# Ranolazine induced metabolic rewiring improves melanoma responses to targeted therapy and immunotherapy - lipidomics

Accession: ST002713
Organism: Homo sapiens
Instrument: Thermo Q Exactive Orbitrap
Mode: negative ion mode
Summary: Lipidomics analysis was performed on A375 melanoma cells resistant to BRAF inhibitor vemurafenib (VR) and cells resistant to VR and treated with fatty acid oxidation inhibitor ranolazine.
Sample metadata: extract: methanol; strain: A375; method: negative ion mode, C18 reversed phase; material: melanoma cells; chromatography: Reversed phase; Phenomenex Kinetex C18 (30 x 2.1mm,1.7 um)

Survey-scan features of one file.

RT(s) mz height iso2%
273 501.308 2.7e4 -
273 411.240 2.7e4 -
273 413.157 2.3e4 -
273 233.155 2.2e4 -
274 447.225 7.2e4 -
274 441.287 3.4e4 -
274 403.162 2.9e4 -
274 290.969 3.3e4 -
274 559.313 2.8e4 -
274 369.156 4.4e4 -
274 492.127 3.0e4 -
274 215.056 3.0e4 -
275 257.103 1.3e5 -
275 449.241 6.3e4 -
275 363.203 4.6e4 -
275 413.292 3.0e4 -
275 217.108 1.0e5 -
275 419.266 3.1e4 -
275 508.240 3.0e4 -
275 427.271 2.7e4 -
275 340.204 2.6e4 -
275 153.055 2.4e4 -
275 443.302 2.3e4 -
275 323.151 2.3e4 -
275 395.317 2.3e4 -
275 513.270 3.2e4 -
275 573.292 2.8e4 -
275 549.293 2.7e4 -
276 429.177 4.0e4 -
276 453.235 3.3e4 -
276 358.196 2.8e4 -
276 473.279 5.2e4 -
276 475.220 4.4e4 -
276 495.282 2.9e4 -
276 304.086 2.8e4 -
276 391.235 2.7e4 -
277 579.537 2.9e4 -
277 561.292 2.8e4 -
277 250.145 2.6e4 -
277 425.183 2.3e4 -
277 503.251 5.1e4 -
277 492.209 2.7e4 -
278 353.307 3.4e4 -
278 353.270 3.3e4 -
278 559.276 3.1e4 -
278 545.260 3.1e4 -
278 228.161 2.9e4 -
278 531.244 2.7e4 -
278 301.145 2.5e4 -
278 524.236 2.5e4 -
278 519.282 4.2e4 -
278 450.199 3.0e4 -
278 340.294 2.5e4 -
279 391.306 2.6e4 -
279 481.427 2.8e4 -
279 345.120 2.7e4 -
279 543.281 3.2e4 -
279 211.109 2.7e4 -
279 181.086 2.3e4 -
279 246.107 2.3e4 -
280 359.136 4.3e4 -
280 274.138 3.6e4 -
280 403.162 3.2e4 -
280 483.370 3.1e4 -
280 411.239 2.6e4 -
280 357.265 2.6e4 -
280 455.302 2.5e4 -
280 257.820 2.4e4 -
280 331.141 1.1e5 -
280 443.193 4.5e4 -
280 531.318 2.9e4 -
280 289.130 1.1e5 -
280 331.177 1.0e5 -
280 301.093 3.5e4 -
280 509.422 3.0e4 -
280 201.802 2.9e4 -
280 415.161 2.7e4 -
280 203.092 2.6e4 -
280 346.160 2.4e4 -
280 556.262 2.4e4 -
280 413.291 2.2e4 -
281 201.113 9.7e4 -
281 213.077 9.1e4 -
281 303.109 5.1e4 -
281 247.119 3.9e4 -
281 327.109 3.3e4 -
281 388.207 2.9e4 -
281 533.261 2.7e4 -
281 513.307 2.5e4 -
281 300.154 2.4e4 -
281 299.077 2.2e4 -
281 271.192 7.0e4 -
281 183.037 5.8e4 -
281 301.203 4.3e4 -
281 233.103 4.1e4 -
281 329.234 3.7e4 -
281 319.140 3.5e4 -
281 242.112 2.8e4 -
281 389.147 2.5e4 -
281 463.220 2.3e4 -
281 313.093 2.3e4 -
282 259.083 6.3e4 -
282 373.152 5.4e4 -
282 361.151 4.6e4 -
282 215.056 3.4e4 -
282 401.146 2.9e4 -
282 459.189 2.7e4 -
282 259.119 1.6e5 -
282 317.125 8.0e4 -
282 360.240 5.6e4 -
282 461.204 3.3e4 -
282 273.171 3.1e4 -
282 315.218 3.1e4 -
282 343.249 2.9e4 -
282 427.271 2.8e4 -
282 374.192 2.7e4 -
282 357.120 2.5e4 -
282 231.124 4.6e4 -
282 261.098 4.4e4 -
282 216.096 3.3e4 -
282 425.292 2.1e4 -
283 225.927 1.2e5 -
283 229.072 4.3e4 -
283 245.067 3.7e4 -
283 189.040 3.5e4 -
283 198.908 2.5e4 -
283 277.130 2.2e4 -
283 209.949 1.3e5 -
283 404.105 6.7e4 -
283 231.944 5.5e4 -
283 275.114 5.2e4 -
283 377.086 4.7e4 -
283 192.856 3.5e4 -
283 191.858 3.2e4 -
283 289.094 2.8e4 -
283 129.018 2.3e4 -
284 190.859 5.2e4 -
284 247.893 3.8e4 -
284 244.897 3.7e4 -
284 217.878 3.6e4 -
284 375.294 3.5e4 -
284 144.865 3.3e4 -
284 347.136 3.2e4 -
284 136.891 3.2e4 -
284 192.958 3.2e4 -
284 257.067 2.7e4 -
284 1430.014 2.6e4 68
284 470.152 2.2e4 -
284 191.983 2.0e4 -
284 341.109 1.7e5 -
284 219.977 5.7e4 -
284 247.083 3.9e4 -
284 238.969 3.5e4 -
284 237.951 3.2e4 -
284 203.056 2.8e4 -
284 210.931 2.7e4 -
284 271.941 2.4e4 -
284 220.996 2.2e4 -
284 175.061 2.2e4 -
284 189.076 2.2e4 -
284 185.045 2.1e4 -
284 174.954 2.0e4 -
284 201.025 1.6e5 -
284 202.987 5.0e4 -
284 337.237 3.0e4 -
284 1403.998 3.0e4 -
284 203.023 2.5e4 -
284 401.131 2.2e4 -
284 219.087 1.8e4 -
285 243.953 9.6e4 -
285 299.007 4.2e4 -
285 316.979 3.4e4 -
285 127.000 3.1e4 -
285 131.034 2.7e4 -
285 185.911 2.5e4 -
285 143.990 9.5e4 -
285 223.020 8.0e4 -
285 141.052 8.0e4 -
285 305.024 7.4e4 -
285 387.027 4.8e4 -
285 181.937 3.9e4 -
285 291.008 2.7e4 -
285 288.898 2.2e4 -
285 172.957 2.0e4 -
285 373.011 1.7e4 -
285 200.945 4.4e4 -
286 168.002 9.8e4 -
286 742.540 1.6e4 -
286 189.030 9.2e3 -
287 198.897 2.6e4 -
287 161.081 1.6e4 -
287 223.145 1.2e4 -
287 818.593 6.0e4 27
287 816.577 2.6e4 -
287 283.167 2.4e4 -
287 482.255 2.2e4 -
287 872.639 2.1e4 -
287 842.592 1.7e4 -
287 744.556 1.5e4 -
287 285.923 1.5e4 -
287 846.622 1.5e4 -
287 748.529 1.5e4 -
287 228.160 1.4e4 -
287 212.129 1.4e4 -
287 269.151 1.4e4 -
287 364.952 1.2e4 -
287 167.107 1.1e4 -
287 844.608 3.4e4 -
287 282.949 3.2e4 -
287 276.875 2.1e4 -
287 885.550 1.6e4 -
287 331.959 1.5e4 -
287 196.901 1.5e4 -
288 303.233 2.9e4 -
288 836.545 2.5e4 -
288 838.560 1.9e4 -
288 226.145 1.6e4 -
288 185.101 9.4e3 -
289 788.546 1.4e5 18
289 834.530 2.1e4 -
289 328.985 2.0e4 -
289 345.016 1.7e4 -
289 283.281 1.7e4 -
289 141.021 1.2e4 -
289 390.001 1.1e4 -
289 1279.998 1.1e4 -
289 265.181 9.6e3 -
289 214.108 9.1e3 -
289 760.514 2.5e4 -
289 174.001 1.9e4 -
289 410.988 1.6e4 -
289 774.531 1.1e4 -
290 786.530 2.8e4 -
290 483.260 1.5e4 -
290 812.545 1.5e4 -
290 403.307 2.1e4 -
290 246.981 2.1e4 -
290 405.213 1.1e4 -
290 267.160 8.5e3 -
291 415.307 2.5e4 -
291 445.354 2.2e4 -
291 367.358 9.7e3 -
291 153.066 8.1e3 -
292 341.270 1.2e4 -
292 180.066 8.2e3 -
292 404.274 9.1e3 -
293 364.961 1.6e4 -
293 316.213 8.4e3 -
293 367.935 1.2e4 -
293 300.263 8.5e3 -
293 249.150 8.3e3 -
293 207.139 8.3e3 -
294 361.260 2.6e4 -
294 162.939 8.0e3 -
297 1379.991 7.3e3 -
